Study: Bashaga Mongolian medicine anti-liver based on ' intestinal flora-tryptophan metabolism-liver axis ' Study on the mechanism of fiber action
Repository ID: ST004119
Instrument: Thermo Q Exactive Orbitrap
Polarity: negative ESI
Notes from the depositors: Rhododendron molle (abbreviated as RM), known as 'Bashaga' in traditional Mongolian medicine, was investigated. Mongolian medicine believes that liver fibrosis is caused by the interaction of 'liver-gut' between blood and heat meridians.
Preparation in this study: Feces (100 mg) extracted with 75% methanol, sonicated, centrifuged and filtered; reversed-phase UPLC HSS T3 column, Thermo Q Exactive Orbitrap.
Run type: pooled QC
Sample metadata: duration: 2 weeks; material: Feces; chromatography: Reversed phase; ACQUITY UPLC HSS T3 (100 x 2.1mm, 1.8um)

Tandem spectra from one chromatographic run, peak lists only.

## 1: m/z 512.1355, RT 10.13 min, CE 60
57.9983 = 9
78.9616 = 9
83.9288 = 8
90.0554 = 10
99.9244 = 100
112.9071 = 10
115.9193 = 39
116.9273 = 44
127.0150 = 10
169.1765 = 10
279.7429 = 10
415.1631 = 13
477.5052 = 11

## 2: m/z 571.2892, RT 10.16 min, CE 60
61.9869 = 10
78.9576 = 100
97.9327 = 9
113.9390 = 8
137.8427 = 9

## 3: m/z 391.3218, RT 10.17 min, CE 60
81.0330 = 93
122.0360 = 53
190.8021 = 24
391.3222 = 100

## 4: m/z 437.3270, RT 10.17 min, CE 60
87.9618 = 68
99.9241 = 91
116.9272 = 100
227.9145 = 67

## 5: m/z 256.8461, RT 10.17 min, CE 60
51.9925 = 4
99.9243 = 100
100.9243 = 6
116.9272 = 76
189.9222 = 5

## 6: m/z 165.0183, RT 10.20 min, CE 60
50.3093 = 20
57.7517 = 27
61.9869 = 47
65.3798 = 22
88.3346 = 21
89.9242 = 48
90.4268 = 22
90.6416 = 22
92.3435 = 100
109.5670 = 26
130.1565 = 26
145.6062 = 24

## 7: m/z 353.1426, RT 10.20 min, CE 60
99.9244 = 100
100.9245 = 4
115.9196 = 13
116.9273 = 87

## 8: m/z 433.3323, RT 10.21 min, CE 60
61.9867 = 100
97.0880 = 58
145.8332 = 53
307.2261 = 65
415.4924 = 70

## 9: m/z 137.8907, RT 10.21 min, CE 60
93.0330 = 42
99.9244 = 100
100.9247 = 37
101.9227 = 17
137.8906 = 21

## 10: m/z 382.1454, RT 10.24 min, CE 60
58.9490 = 9
99.9243 = 100
200.1351 = 8
270.3042 = 10
282.2000 = 12

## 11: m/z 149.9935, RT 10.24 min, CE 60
76.5410 = 12
89.0609 = 14
89.8690 = 12
92.3449 = 16
118.8987 = 100

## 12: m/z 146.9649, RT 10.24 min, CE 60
61.9869 = 100

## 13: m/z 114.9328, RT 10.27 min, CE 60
97.9299 = 7
99.9244 = 100

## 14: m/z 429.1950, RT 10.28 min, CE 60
99.9244 = 100
100.9321 = 11
115.9198 = 60
116.9199 = 9
116.9271 = 46
395.2334 = 6

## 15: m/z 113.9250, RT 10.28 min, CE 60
97.9300 = 100
113.9249 = 13

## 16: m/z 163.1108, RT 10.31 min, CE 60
61.9869 = 100
66.0342 = 19
84.8718 = 21
112.1187 = 22

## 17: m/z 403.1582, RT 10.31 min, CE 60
99.9244 = 100
115.9192 = 17
116.9272 = 48

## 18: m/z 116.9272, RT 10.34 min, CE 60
99.9244 = 100
100.9245 = 14
116.9272 = 12

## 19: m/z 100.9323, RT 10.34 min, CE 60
99.9244 = 100
100.9245 = 9
100.9321 = 6
100.9594 = 1

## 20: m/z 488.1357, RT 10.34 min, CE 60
99.9244 = 100
115.9194 = 15
116.9272 = 38

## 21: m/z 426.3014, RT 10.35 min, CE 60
59.8932 = 11
67.9950 = 12
68.9601 = 12
99.9243 = 100
115.9191 = 15
116.9272 = 59

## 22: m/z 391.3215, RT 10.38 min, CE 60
61.9868 = 99
141.8714 = 100
237.8537 = 90
288.3557 = 84
327.9251 = 84
353.8282 = 88
367.1396 = 88

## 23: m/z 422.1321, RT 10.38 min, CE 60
99.9243 = 50
118.8986 = 100
119.8979 = 7
128.9663 = 6
208.1998 = 7

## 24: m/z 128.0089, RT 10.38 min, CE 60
55.4049 = 55
92.3403 = 100
92.7963 = 59
126.1803 = 54
128.0088 = 61

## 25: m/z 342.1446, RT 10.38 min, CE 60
99.9244 = 97
100.9245 = 18
100.9321 = 5
115.9193 = 14
116.9272 = 100
117.9272 = 16

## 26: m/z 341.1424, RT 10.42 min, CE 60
99.9245 = 79
100.9255 = 6
100.9322 = 6
115.9195 = 14
116.9273 = 100
117.9273 = 5

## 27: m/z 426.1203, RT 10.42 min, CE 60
61.9869 = 9
99.9244 = 83
115.9194 = 18
116.9272 = 100
354.8842 = 5

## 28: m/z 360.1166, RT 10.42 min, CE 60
61.9868 = 11
97.0021 = 7
99.9244 = 100
102.1161 = 6
118.8984 = 55

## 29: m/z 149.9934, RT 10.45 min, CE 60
54.3218 = 8
61.3775 = 8
63.9512 = 8
93.2943 = 9
101.5065 = 9
103.0808 = 12
118.8984 = 100

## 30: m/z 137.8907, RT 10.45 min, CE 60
93.0333 = 29
99.9244 = 100
100.9245 = 32
101.9226 = 18
137.8908 = 8

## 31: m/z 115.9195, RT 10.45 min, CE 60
99.9244 = 100
100.9246 = 5
115.9194 = 9

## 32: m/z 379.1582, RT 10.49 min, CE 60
99.9244 = 100
100.9245 = 6
100.9322 = 7
115.9194 = 16
116.9272 = 92
117.9272 = 5

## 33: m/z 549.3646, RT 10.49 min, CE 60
59.0124 = 100
103.0695 = 99
127.0069 = 77
305.0689 = 90

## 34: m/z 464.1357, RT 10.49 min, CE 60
99.9244 = 97
115.9192 = 20
116.9272 = 100

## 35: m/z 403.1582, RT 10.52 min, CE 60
99.9244 = 100
112.1016 = 4
115.9192 = 5
116.9271 = 33
168.0901 = 4
200.8252 = 4

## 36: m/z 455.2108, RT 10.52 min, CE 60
71.0125 = 12
99.9245 = 100
100.9247 = 8
100.9322 = 21
115.9194 = 64
116.9272 = 44

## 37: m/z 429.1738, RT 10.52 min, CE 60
99.9244 = 100
100.9246 = 6
100.9321 = 11
115.9194 = 33
116.9272 = 57

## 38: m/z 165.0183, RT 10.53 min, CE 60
76.2767 = 94
111.8965 = 88
160.0774 = 100

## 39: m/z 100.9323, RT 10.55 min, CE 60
92.3416 = 14
100.9322 = 100

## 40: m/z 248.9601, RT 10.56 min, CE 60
59.9804 = 25
65.6992 = 24
69.1391 = 24
76.2623 = 27
92.3430 = 100
99.9242 = 39
120.5455 = 27

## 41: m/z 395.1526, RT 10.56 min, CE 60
53.9530 = 9
83.9938 = 8
99.9244 = 100
100.9323 = 37
102.0272 = 8
115.9195 = 97

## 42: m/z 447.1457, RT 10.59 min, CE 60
99.9244 = 100
125.0304 = 88
246.2973 = 91
281.3256 = 95

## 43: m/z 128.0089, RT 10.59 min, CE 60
50.8010 = 37
56.4644 = 37
57.2910 = 44
66.2618 = 39
92.3400 = 100
99.9245 = 74
118.1683 = 48
120.6028 = 43

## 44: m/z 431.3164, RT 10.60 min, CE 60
107.0490 = 89
117.9276 = 11
122.0357 = 22
135.0439 = 100
348.9692 = 11

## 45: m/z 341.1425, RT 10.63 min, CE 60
61.9870 = 4
99.9244 = 90
115.9194 = 16
116.9272 = 100
117.9275 = 5

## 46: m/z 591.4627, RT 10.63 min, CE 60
51.4987 = 16
53.3059 = 18
56.6800 = 21
78.8793 = 16
92.3416 = 100
130.5033 = 18
136.2212 = 18
141.1424 = 17
212.4872 = 18
520.8716 = 24

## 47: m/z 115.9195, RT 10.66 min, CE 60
99.9244 = 100
100.9245 = 7
115.9194 = 10

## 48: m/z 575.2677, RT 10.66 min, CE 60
139.1329 = 100
285.9964 = 77
326.8163 = 88
521.0850 = 84

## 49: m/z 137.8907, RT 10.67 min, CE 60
93.0330 = 19
99.9244 = 100
100.9246 = 30
101.9226 = 20
137.8903 = 8

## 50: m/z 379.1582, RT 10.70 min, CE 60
99.9244 = 100
100.9244 = 6
100.9320 = 5
115.9194 = 16
116.9272 = 87
117.9274 = 7

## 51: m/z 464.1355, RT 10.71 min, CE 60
99.9242 = 70
116.9271 = 100
201.8204 = 10
456.8076 = 10

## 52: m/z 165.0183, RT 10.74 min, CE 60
51.7247 = 58
56.9994 = 67
61.9867 = 100
73.9296 = 67
87.3765 = 66
90.7770 = 74
98.5718 = 83
100.7349 = 70
123.2366 = 76

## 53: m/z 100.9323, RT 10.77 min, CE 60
99.9244 = 100
100.9246 = 8
100.9322 = 9
100.9595 = 1

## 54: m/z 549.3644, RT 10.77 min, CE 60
50.2042 = 73
51.6735 = 68
56.2554 = 72
56.3234 = 71
59.3211 = 70
62.3726 = 66
64.3939 = 75
66.7187 = 79
73.0982 = 91
92.3404 = 100
108.5724 = 74
161.2153 = 85
182.5358 = 91
225.4674 = 73
469.5589 = 89

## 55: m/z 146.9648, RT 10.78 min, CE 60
61.9869 = 100

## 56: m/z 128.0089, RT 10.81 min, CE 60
68.9590 = 65
86.8865 = 64
99.9243 = 100

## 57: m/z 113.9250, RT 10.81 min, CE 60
97.9300 = 100
113.9250 = 19

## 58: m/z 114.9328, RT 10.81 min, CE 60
97.9300 = 5
99.9244 = 100

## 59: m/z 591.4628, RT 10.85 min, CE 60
51.5715 = 16
63.5264 = 19
90.6001 = 22
92.3404 = 100
105.0744 = 20
145.7317 = 21
281.3744 = 21
311.9866 = 25
581.4620 = 23

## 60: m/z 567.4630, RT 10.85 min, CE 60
96.9589 = 93
111.0624 = 100
380.9215 = 95
551.7385 = 90

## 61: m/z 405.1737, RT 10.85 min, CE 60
74.9924 = 5
91.8609 = 5
99.9244 = 100
100.9239 = 5
115.9193 = 11
116.9271 = 76
117.9276 = 6
127.0476 = 6

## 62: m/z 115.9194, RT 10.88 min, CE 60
99.9244 = 100
100.9246 = 7
115.9194 = 11

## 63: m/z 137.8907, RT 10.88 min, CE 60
93.0334 = 30
99.9244 = 100
100.9247 = 22
101.9228 = 15
137.8907 = 7

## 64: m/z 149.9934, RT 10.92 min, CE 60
76.8314 = 9
80.6273 = 9
118.8984 = 100
119.4842 = 12
145.7650 = 9

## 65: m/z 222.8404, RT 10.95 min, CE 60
83.0663 = 7
99.9244 = 100
100.9235 = 7
154.9826 = 7

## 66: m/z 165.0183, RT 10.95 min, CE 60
50.8905 = 80
51.3318 = 76
52.2223 = 89
65.1088 = 84
66.0081 = 100
72.2783 = 83
134.9818 = 93
138.1339 = 93

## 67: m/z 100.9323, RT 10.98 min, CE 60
99.9244 = 100
100.9246 = 9
100.9322 = 8
100.9594 = 2

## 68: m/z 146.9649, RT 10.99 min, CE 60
61.9869 = 100

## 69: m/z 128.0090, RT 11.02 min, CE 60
57.5046 = 25
57.8814 = 29
61.8654 = 23
65.4031 = 26
67.5568 = 23
71.7435 = 26
92.4997 = 26
99.9247 = 100
105.1565 = 35
128.0088 = 31

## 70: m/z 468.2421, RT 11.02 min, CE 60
99.9244 = 100
100.9322 = 33
115.9193 = 96
152.1956 = 16
271.7018 = 19

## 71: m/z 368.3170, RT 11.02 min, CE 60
61.9868 = 100
80.9638 = 94
99.9247 = 100
130.0863 = 83
295.0677 = 73

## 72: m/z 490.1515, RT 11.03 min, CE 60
73.9566 = 11
89.8716 = 11
99.9244 = 100
116.0417 = 13
116.9272 = 92
212.8582 = 11
285.8812 = 11
313.9821 = 13
338.7575 = 12

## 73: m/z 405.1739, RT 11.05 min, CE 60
76.0376 = 5
76.8949 = 4
99.9244 = 100
100.9318 = 4
115.9194 = 11
116.9272 = 77
146.1139 = 5
304.1769 = 6
373.4561 = 5

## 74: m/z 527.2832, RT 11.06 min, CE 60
99.9243 = 44
100.9322 = 26
115.9193 = 100
116.9273 = 4
